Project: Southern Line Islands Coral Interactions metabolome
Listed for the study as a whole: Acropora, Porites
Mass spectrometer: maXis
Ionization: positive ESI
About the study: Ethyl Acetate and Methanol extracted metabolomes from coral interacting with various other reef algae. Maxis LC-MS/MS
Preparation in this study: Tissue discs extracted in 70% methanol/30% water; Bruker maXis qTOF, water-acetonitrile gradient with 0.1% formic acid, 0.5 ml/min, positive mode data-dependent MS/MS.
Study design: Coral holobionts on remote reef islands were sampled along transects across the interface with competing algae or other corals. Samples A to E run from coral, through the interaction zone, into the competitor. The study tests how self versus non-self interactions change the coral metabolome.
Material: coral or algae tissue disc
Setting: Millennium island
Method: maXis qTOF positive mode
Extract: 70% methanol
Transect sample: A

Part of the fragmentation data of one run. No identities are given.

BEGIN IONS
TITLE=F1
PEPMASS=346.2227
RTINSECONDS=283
230.1364 999
231.1431 415
116.0688 348
153.0350 290
163.0316 261
175.0757 241
234.0929 241
188.9142 236
187.0749 227
203.0265 217
END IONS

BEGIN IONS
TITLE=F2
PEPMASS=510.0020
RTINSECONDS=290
415.2977 999
165.0787 980
252.1541 980
444.6611 980
477.6599 980
507.3001 980
168.0660 961
478.4170 961
419.0131 942
506.3296 923
END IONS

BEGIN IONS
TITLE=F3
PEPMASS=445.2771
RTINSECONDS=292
445.2745 999
179.0908 370
299.1906 350
263.9056 331
343.1838 324
292.9852 318
388.0930 311
347.2775 298
135.0802 285
300.8661 285
END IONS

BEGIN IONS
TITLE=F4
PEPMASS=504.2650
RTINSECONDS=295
504.2635 999
300.7347 309
384.3340 260
417.0921 255
165.0916 251
218.0908 251
388.3747 242
279.0932 237
330.1400 233
493.5490 233
END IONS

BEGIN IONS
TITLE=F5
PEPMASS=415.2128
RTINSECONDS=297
119.0872 999
204.0515 496
362.8929 496
104.0597 488
301.3562 456
312.1057 433
157.0246 370
214.1612 370
233.0738 370
227.1714 362
END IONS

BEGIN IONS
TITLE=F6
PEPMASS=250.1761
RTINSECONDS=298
234.9608 999
167.0689 649
187.0858 587
95.0912 546
123.1119 546
198.9238 515
109.1057 494
170.9552 494
98.9708 474
130.9918 474
END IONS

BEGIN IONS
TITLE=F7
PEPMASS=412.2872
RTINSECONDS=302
119.0873 999
135.0777 601
145.0130 512
143.1115 487
108.0459 447
366.8731 422
190.0921 414
213.0238 414
264.1608 414
266.1734 398
END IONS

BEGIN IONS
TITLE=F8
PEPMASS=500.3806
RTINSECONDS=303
382.1322 999
117.0926 811
204.9165 767
245.1023 767
282.0644 724
98.9786 666
177.0879 652
185.0116 637
331.2109 637
260.0653 594
END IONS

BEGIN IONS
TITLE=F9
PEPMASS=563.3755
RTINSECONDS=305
563.3750 999
504.2594 349
331.1097 307
335.1812 296
396.1006 280
163.0519 248
497.7538 248
519.0236 248
504.1282 243
430.0270 238
END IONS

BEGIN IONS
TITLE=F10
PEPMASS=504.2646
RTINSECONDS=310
504.2572 999
290.9106 792
250.1774 780
338.1766 682
279.1086 658
351.0931 646
111.0455 634
273.8458 621
191.1227 609
345.0777 609
END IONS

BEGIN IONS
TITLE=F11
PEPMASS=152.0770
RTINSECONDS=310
110.0090 999
137.0022 571
100.1105 447
116.9321 447
136.0812 428
87.0330 409
105.0304 409
142.0162 409
136.9323 400
134.9437 380
END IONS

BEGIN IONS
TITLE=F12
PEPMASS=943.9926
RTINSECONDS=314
943.9825 999
769.8680 367
202.0606 340
651.1888 330
294.1307 254
135.0523 243
258.0954 243
311.1430 243
912.6943 227
762.6949 211
END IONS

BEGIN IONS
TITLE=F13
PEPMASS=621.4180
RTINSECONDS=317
437.1908 999
621.4145 584
362.8478 285
557.8388 275
441.1555 270
523.2724 265
539.9664 235
352.0749 225
527.8625 225
280.8495 220
END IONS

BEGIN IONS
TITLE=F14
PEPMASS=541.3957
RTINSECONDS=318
437.1930 999
117.0878 682
250.1807 608
320.1955 549
387.4776 483
157.1245 450
312.1376 433
321.9644 433
266.1413 425
245.9603 416
END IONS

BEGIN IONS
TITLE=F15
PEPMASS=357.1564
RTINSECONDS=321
275.1199 999
156.0343 980
228.0508 825
293.0506 682
194.0939 658
158.9945 552
357.1551 534
131.0009 502
209.0083 490
311.0633 490
END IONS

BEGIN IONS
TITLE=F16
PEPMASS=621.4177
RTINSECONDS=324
621.4186 999
437.1898 360
438.1941 315
437.2302 254
302.1411 197
190.8696 192
357.1830 192
395.2337 184
297.1045 176
423.6578 176
END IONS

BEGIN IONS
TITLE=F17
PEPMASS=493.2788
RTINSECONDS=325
490.3046 999
491.2570 631
448.0880 589
294.8788 579
491.3672 579
430.2213 568
357.6572 547
183.0597 526
208.0770 526
267.0121 526
END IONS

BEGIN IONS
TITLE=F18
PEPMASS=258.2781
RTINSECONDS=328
107.0894 999
173.1193 624
132.0806 601
180.1791 579
157.0945 568
135.0871 556
236.9428 556
200.9137 522
184.1006 488
98.9609 477
END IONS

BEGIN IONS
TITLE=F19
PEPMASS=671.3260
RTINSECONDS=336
671.3254 999
437.1929 522
171.1139 255
175.1512 220
351.2585 200
161.1285 186
203.8128 142
119.0874 135
127.0381 133
320.1312 133
END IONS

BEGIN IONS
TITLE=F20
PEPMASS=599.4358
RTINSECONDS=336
437.2017 999
305.2072 772
348.1605 479
357.1566 479
275.1251 470
519.2006 470
344.6502 437
215.1644 428
175.1391 420
363.0939 420
END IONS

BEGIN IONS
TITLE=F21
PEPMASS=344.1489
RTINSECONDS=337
228.0590 999
277.2022 594
156.0406 585
240.2196 576
281.2629 513
235.1079 504
237.0222 486
255.1304 459
288.0864 459
344.1472 441
END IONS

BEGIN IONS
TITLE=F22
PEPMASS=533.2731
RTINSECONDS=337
533.2687 999
149.1312 193
136.1185 185
373.0946 136
297.2454 134
131.0876 128
193.0896 121
285.6931 115
316.2830 115
275.1353 113
END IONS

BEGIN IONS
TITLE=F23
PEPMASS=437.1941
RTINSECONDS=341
437.1919 999
303.1188 69
435.3143 46
282.9447 45
152.0224 42
128.0159 39
261.0039 39
129.0923 38
250.0853 38
223.0925 37
END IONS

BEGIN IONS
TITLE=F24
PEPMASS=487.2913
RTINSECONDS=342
135.1148 999
215.1777 729
206.0610 639
228.0545 589
100.9927 529
121.1019 529
141.0503 519
161.0995 519
378.8757 519
397.2428 519
END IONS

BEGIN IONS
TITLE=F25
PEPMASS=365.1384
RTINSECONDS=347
311.0328 999
363.2204 936
127.0368 663
362.2297 545
279.1474 518
150.1313 500
190.9576 500
347.2475 500
164.0624 481
140.1415 472
END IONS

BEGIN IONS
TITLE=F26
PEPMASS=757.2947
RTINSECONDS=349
437.1894 999
321.0503 598
455.1052 561
755.4516 345
201.0293 325
551.2394 297
438.1929 265
376.1376 245
713.3087 225
415.2489 205
END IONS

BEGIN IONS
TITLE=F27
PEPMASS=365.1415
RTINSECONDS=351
317.1400 999
135.0524 946
363.1804 894
105.0747 815
143.0688 710
149.0044 710
177.0590 697
201.0773 697
282.9545 697
221.0665 684
END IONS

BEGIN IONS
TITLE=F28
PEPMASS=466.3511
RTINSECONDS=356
184.0704 999
104.1056 400
338.9601 202
124.0876 192
241.1458 186
215.1234 177
451.2911 177
279.1573 171
167.0382 164
291.1651 164
END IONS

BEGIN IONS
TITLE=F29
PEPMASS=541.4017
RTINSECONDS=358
507.4965 999
437.1931 919
184.0731 731
498.4979 669
331.2511 589
451.4842 544
211.1499 526
480.4801 526
147.1154 500
483.2349 500
END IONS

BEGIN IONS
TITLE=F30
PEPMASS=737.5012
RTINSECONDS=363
737.5020 999
437.1914 306
438.1861 121
321.0464 80
275.0393 70
276.1279 67
437.1054 67
187.0368 65
149.1378 64
554.2340 64
END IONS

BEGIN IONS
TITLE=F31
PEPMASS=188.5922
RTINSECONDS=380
156.0783 999
159.0744 361
148.0500 340
183.9789 303
138.0663 298
139.0574 288
128.0810 251
133.0636 251
187.0121 251
116.9868 246
END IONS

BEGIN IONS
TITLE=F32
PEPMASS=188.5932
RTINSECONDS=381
156.0800 999
147.0718 862
165.0828 692
129.0651 452
166.0821 444
137.9941 435
113.9650 410
167.9602 410
157.0621 401
134.0620 393
END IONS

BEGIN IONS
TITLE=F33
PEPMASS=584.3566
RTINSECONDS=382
525.2776 999
526.2806 421
367.2066 221
481.2583 176
581.3649 169
582.3602 164
527.2833 161
384.6931 146
242.2924 136
485.2405 136
END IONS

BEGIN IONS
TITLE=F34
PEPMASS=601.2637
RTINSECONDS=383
601.2690 999
599.2263 123
343.0327 111
406.8641 111
144.0729 109
599.3822 109
261.1485 107
277.0732 107
368.6561 107
292.8966 102
END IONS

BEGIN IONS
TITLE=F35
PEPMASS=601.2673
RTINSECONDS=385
601.2613 999
242.2791 209
509.2068 206
515.9948 175
228.9809 169
319.1954 160
340.0715 160
185.1336 157
352.3921 157
431.1712 154
END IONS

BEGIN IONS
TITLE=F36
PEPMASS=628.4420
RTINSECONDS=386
610.4315 999
363.0974 422
101.0906 402
363.1642 402
208.1228 389
104.1172 375
318.1683 375
313.2951 362
244.9404 342
387.2694 342
END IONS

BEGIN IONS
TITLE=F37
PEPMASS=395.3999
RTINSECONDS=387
140.1409 999
281.1826 514
157.0295 500
232.9642 463
159.1088 413
170.1103 384
337.1706 384
130.1616 376
329.1785 362
261.1417 355
END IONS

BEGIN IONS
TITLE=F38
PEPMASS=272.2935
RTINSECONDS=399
104.1073 999
270.3163 714
105.0693 706
112.9899 460
205.0995 452
215.0217 436
131.9459 420
185.1204 420
209.0172 412
213.1521 412
END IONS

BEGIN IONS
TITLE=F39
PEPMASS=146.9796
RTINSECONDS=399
133.0754 999
106.9587 601
103.9499 473
121.9642 204
107.0513 193
END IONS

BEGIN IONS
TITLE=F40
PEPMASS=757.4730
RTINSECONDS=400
375.2544 999
363.2042 906
150.1046 755
189.0401 720
406.2863 708
391.2833 697
223.0924 592
512.1595 592
625.1718 581
711.3674 557
END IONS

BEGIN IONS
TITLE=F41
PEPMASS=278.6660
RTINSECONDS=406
149.0237 999
184.0708 877
230.9761 833
224.0876 821
112.9919 788
254.9936 766
196.9473 644
119.0474 611
140.0074 611
210.9679 611
END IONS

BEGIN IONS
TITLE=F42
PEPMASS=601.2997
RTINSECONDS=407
601.2969 999
484.2943 276
135.1287 251
319.1682 222
242.2877 217
462.3727 217
109.0641 213
425.0690 209
277.1492 196
445.2552 196
END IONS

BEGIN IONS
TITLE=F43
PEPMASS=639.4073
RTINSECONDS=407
639.4083 999
384.3067 185
259.9501 179
595.2328 176
205.1406 170
448.7413 170
505.1523 170
637.6891 170
141.0218 151
636.9556 145
END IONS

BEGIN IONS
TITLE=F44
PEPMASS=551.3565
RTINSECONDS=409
551.3560 999
98.9861 62
293.1721 59
208.1229 58
286.2684 56
304.9497 56
224.0444 55
383.2265 55
468.0517 55
549.3602 52
END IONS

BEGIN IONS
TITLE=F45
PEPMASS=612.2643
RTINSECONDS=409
507.2150 999
525.2272 585
526.2476 358
371.2780 328
508.2478 288
477.2768 278
322.2405 272
284.0166 267
337.1927 267
165.0888 262
END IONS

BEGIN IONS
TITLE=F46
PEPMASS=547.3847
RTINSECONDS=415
547.3804 999
271.3177 488
292.2290 482
286.3034 465
270.3115 436
293.1710 385
208.0109 350
544.3621 339
545.3796 339
98.9865 333
END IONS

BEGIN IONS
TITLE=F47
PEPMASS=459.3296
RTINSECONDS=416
459.3283 999
288.1099 342
270.3242 268
204.8340 207
280.1691 203
181.1206 193
248.1348 190
371.2428 186
171.0670 183
199.1149 183
END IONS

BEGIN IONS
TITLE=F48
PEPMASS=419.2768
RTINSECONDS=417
419.2753 999
142.0607 73
135.9281 49
361.3101 49
98.9272 47
145.0180 46
127.0337 44
417.2718 42
139.0388 41
281.1964 41
END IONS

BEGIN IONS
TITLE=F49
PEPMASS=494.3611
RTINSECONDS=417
104.1053 999
494.3601 706
184.0737 698
240.0957 634
123.0431 602
333.2029 491
270.3091 436
305.1689 436
183.1756 428
441.1929 420
END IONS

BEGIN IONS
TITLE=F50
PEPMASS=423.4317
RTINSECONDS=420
140.1427 999
141.1459 190
315.1933 149
423.4340 129
257.1401 112
421.2831 109
306.2126 99
366.3668 94
177.1621 90
235.0590 88
END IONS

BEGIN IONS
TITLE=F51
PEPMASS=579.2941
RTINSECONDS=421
301.1393 999
302.1403 344
286.3097 172
270.3159 169
271.3190 119
293.1714 107
245.0729 97
137.0907 89
261.1740 89
298.0795 87
END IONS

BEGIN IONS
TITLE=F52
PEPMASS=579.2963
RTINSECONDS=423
301.1371 999
270.3137 954
311.2195 519
286.3090 396
302.1376 385
296.9606 340
394.8899 340
267.0349 324
412.8192 312
577.4165 312
END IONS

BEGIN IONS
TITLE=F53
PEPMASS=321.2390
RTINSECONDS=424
149.1309 999
109.1010 812
142.0210 523
187.0751 514
319.3153 504
175.9143 486
204.1058 486
177.0830 476
264.9350 420
207.0335 411
END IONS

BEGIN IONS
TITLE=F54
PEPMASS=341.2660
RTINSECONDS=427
137.0579 999
207.1107 868
123.1185 811
185.0497 811
133.0627 767
265.1454 753
151.1475 738
107.0882 724
144.0800 710
231.1696 695
END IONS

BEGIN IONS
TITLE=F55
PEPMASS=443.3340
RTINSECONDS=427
443.3312 999
165.0864 486
121.0630 258
441.3135 207
197.0227 196
159.1126 186
276.1363 183
441.3643 179
163.1069 176
291.1382 176
END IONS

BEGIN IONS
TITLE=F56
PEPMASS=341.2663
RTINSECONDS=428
152.0813 999
253.1380 927
91.0479 909
134.0689 874
154.9368 874
181.0752 874
194.0643 856
159.1109 820
137.0571 802
228.8967 802
END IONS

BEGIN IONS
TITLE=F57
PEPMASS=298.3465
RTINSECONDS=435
298.3478 999
134.0988 483
147.1250 427
173.0720 411
214.9104 411
123.0831 403
151.1100 403
223.0803 403
233.0707 403
184.1194 387
END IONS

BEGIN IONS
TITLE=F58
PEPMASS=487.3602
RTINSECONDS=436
487.3576 999
315.1605 109
115.0724 89
484.8855 82
246.1599 78
123.0412 77
469.2625 75
278.9612 74
314.2224 74
235.0712 72
END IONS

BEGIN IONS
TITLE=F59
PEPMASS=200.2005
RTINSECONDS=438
174.9645 999
145.1020 529
192.9819 519
173.0644 509
101.9470 500
101.0828 420
131.0261 420
138.9493 380
140.9604 380
179.9922 370
END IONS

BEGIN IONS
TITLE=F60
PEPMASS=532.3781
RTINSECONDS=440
473.2974 999
532.3795 505
104.1084 337
474.2965 208
331.2150 166
179.1493 160
201.0915 160
225.0228 155
55.8901 150
146.9900 150
END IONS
